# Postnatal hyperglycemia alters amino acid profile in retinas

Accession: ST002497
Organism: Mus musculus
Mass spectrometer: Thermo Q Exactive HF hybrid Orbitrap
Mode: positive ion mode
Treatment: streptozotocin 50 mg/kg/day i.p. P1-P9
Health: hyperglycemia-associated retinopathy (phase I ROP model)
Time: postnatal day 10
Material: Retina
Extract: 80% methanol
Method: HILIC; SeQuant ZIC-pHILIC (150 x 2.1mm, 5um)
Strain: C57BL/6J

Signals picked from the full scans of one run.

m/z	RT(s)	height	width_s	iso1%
231.1701	412	1.2e5	18	-
130.9668	412	7.6e4	27	-
628.3222	412	7.1e4	23	-
279.2514	412	6.3e4	27	-
226.1935	412	6.2e4	30	-
313.1489	412	5.9e4	16	-
142.0862	412	5.4e4	43	-
240.2067	412	4.8e4	9	-
129.1317	412	3.9e4	11	-
904.7753	414	8.3e4	25	-
148.0394	414	8.3e4	33	-
380.1014	414	6.2e4	16	-
213.0941	414	6.1e4	22	-
461.6156	414	5.6e4	17	-
115.4047	414	5.2e4	23	-
75.1005	414	4.6e4	31	-
100.5302	414	4.2e4	15	-
295.1585	415	1.6e5	10	-
160.0616	415	1.4e5	19	-
120.0659	415	1.2e5	21	-
135.0666	415	7.3e4	19	-
186.9365	415	6.7e4	25	-
157.0791	415	6.4e4	17	-
231.0972	415	5.8e4	26	-
88.3573	415	5.2e4	10	-
301.1392	415	4.3e4	18	-
120.0194	415	4.3e4	18	-
296.0631	416	4.3e5	22	11
274.0809	416	3.7e5	15	18
311.0397	416	3.2e5	23	17
159.0635	416	2.2e5	22	-
136.6057	416	1.0e5	18	-
262.1160	416	5.9e4	18	-
160.0247	418	2.2e5	32	-
567.1432	418	2.2e5	11	-
222.7950	418	1.6e5	19	-
304.1310	418	1.0e5	6	-
353.4292	418	7.2e4	24	-
136.0378	418	7.2e4	23	-
223.0710	418	4.2e4	14	-
78.2672	418	4.1e4	10	-
216.0123	419	4.2e5	10	-
94.0406	419	2.7e5	21	-
137.1623	419	1.9e5	9	-
370.1152	419	1.7e5	24	-
239.9938	419	1.5e5	22	-
137.0687	419	1.1e5	22	-
137.0913	419	8.7e4	11	-
461.6230	419	7.6e4	27	-
137.0098	419	6.8e4	18	-
137.1907	419	5.9e4	10	-
180.1592	419	5.3e4	21	-
232.0635	419	5.1e4	24	-
317.0478	420	2.6e5	14	-
136.6027	420	2.0e5	19	-
137.4906	420	1.7e5	19	-
241.9920	420	8.7e4	14	-
904.7907	420	5.7e4	27	-
144.0659	420	5.3e4	12	-
164.0374	422	3.3e5	18	-
182.1034	422	2.6e5	20	-
386.1180	422	1.3e5	17	-
148.0605	422	1.2e5	14	-
137.4876	422	1.1e5	17	-
401.2503	422	1.0e5	20	-
146.0268	422	7.9e4	14	-
208.0985	422	6.5e4	14	-
128.0708	422	5.9e4	9	-
138.0298	422	4.8e4	10	-
453.0861	423	6.9e4	11	-
166.0532	423	5.8e4	8	-
400.2440	423	4.3e4	13	-
284.0986	423	4.3e4	8	-
295.1555	424	8.1e4	26	-
136.9587	426	1.9e5	8	-
203.1023	426	1.6e5	16	-
455.1884	426	8.4e4	17	-
128.0709	426	5.7e4	11	-
146.1652	426	5.0e4	13	-
90.0556	426	4.0e4	22	-
269.1241	427	2.8e5	13	15
262.1105	427	9.7e4	18	-
186.1123	427	7.5e4	14	-
206.0447	427	5.7e4	13	-
113.0479	427	5.1e4	11	-
339.0300	427	4.3e4	8	-
178.0861	427	4.0e4	10	-
136.9872	428	1.6e5	6	-
202.9914	428	1.1e5	8	-
250.0795	428	1.0e5	19	-
158.0811	428	6.6e4	14	-
210.0500	428	5.4e4	13	-
201.1232	428	4.4e4	16	-
225.0537	428	4.2e4	9	-
139.0976	429	3.6e5	14	6
172.0966	429	3.1e5	23	10
197.0779	429	1.9e5	9	-
128.9538	429	1.6e5	11	-
256.0965	429	7.2e4	14	19
235.9127	429	7.1e4	14	-
269.1372	429	4.5e4	12	-
145.9853	430	5.6e4	18	-
136.0622	432	3.7e5	5	-
141.0659	432	2.0e5	5	-
220.1177	432	1.7e5	8	-
98.0718	432	8.8e4	5	-
158.9924	432	7.6e4	10	-
137.1047	432	6.6e4	12	-
166.0723	432	5.5e4	8	-
166.0974	432	3.9e4	22	-
114.0917	433	2.0e5	77	-
228.0841	433	7.0e4	15	-
286.0895	433	5.4e4	13	-
216.0581	433	4.7e4	8	-
235.0801	433	3.9e4	21	-
132.1290	434	3.8e5	6	-
275.1572	434	3.3e5	13	-
176.0657	434	1.4e5	9	-
188.1279	434	1.3e5	18	-
105.0428	434	5.9e4	27	-
126.0664	434	5.8e4	21	-
121.0959	436	1.6e5	8	-
258.1081	436	1.0e5	18	-
239.1023	436	8.3e4	17	-
221.0919	436	7.1e4	20	-
233.9146	436	6.6e4	24	-
168.0766	437	2.0e5	16	-
188.1643	437	9.9e4	24	-
217.0680	437	6.8e4	10	-
132.1843	437	5.7e4	15	-
210.0788	437	5.4e4	11	-
177.0879	437	4.0e4	9	-
193.0946	437	4.0e4	15	-
107.9672	438	1.6e5	9	-
319.0543	438	4.6e4	8	-
148.9932	438	4.1e4	12	-
209.0918	440	3.0e5	18	12
121.0480	440	2.6e5	17	-
138.1025	440	1.3e5	15	-
86.0825	440	1.0e5	18	-
102.0479	440	5.7e4	15	-
496.1783	440	4.6e4	9	-
227.1136	440	4.4e4	13	-
192.9442	440	4.1e4	7	-
87.1004	441	4.3e5	19	-
132.1301	441	4.2e5	6	8
138.1157	441	3.5e5	18	-
241.0791	441	3.0e5	14	7
121.0969	441	2.0e5	4	-
370.2334	441	5.9e4	15	-
308.0468	441	5.5e4	14	-
255.0947	441	5.4e4	13	-
290.9796	441	4.2e4	14	-
376.0474	443	2.4e5	10	12
133.0990	443	1.7e5	18	-
243.1701	443	1.3e5	18	-
333.0995	443	6.9e4	14	-
91.1075	443	4.4e4	19	-
312.1107	443	4.2e4	12	-
291.1584	443	4.0e4	10	-
122.0755	444	4.3e5	15	16
122.0693	444	2.5e5	16	-
350.1918	444	1.6e5	11	-
644.1290	444	1.2e5	10	-
139.1482	444	1.1e5	8	-
86.1112	444	9.7e4	8	-
222.7933	444	6.1e4	10	-
309.0416	444	5.1e4	11	-
173.1284	445	4.1e5	16	-
186.0871	445	3.3e5	17	-
509.1605	445	1.7e5	9	-
180.1456	445	9.8e4	29	-
413.1413	445	6.6e4	20	-
477.1729	445	6.1e4	11	-
78.0669	445	5.9e4	17	-
118.0502	445	5.6e4	16	-
110.0717	445	5.3e4	34	-
293.0740	445	4.5e4	10	-
141.1233	445	4.0e4	12	-
139.0892	447	1.0e5	19	-
81.0454	447	5.5e4	8	-
134.1062	448	1.9e5	22	-
145.1052	448	6.1e4	18	-
261.1445	448	5.2e4	8	-
439.1934	450	8.2e4	27	-
402.1879	450	6.9e4	10	-
204.0841	451	7.4e4	24	-
567.1378	451	5.1e4	15	-
205.1780	452	2.2e5	23	-
329.1202	452	1.4e5	12	-
200.0487	452	9.6e4	14	-
204.3254	452	7.6e4	18	-
408.2033	452	5.5e4	13	-
204.2279	454	2.9e5	20	-
76.0764	454	2.1e5	15	-
204.1717	454	1.4e5	20	-
204.9265	454	1.1e5	14	-
805.2502	454	7.7e4	10	-
133.8404	454	6.1e4	15	-
233.1130	455	2.7e5	19	-
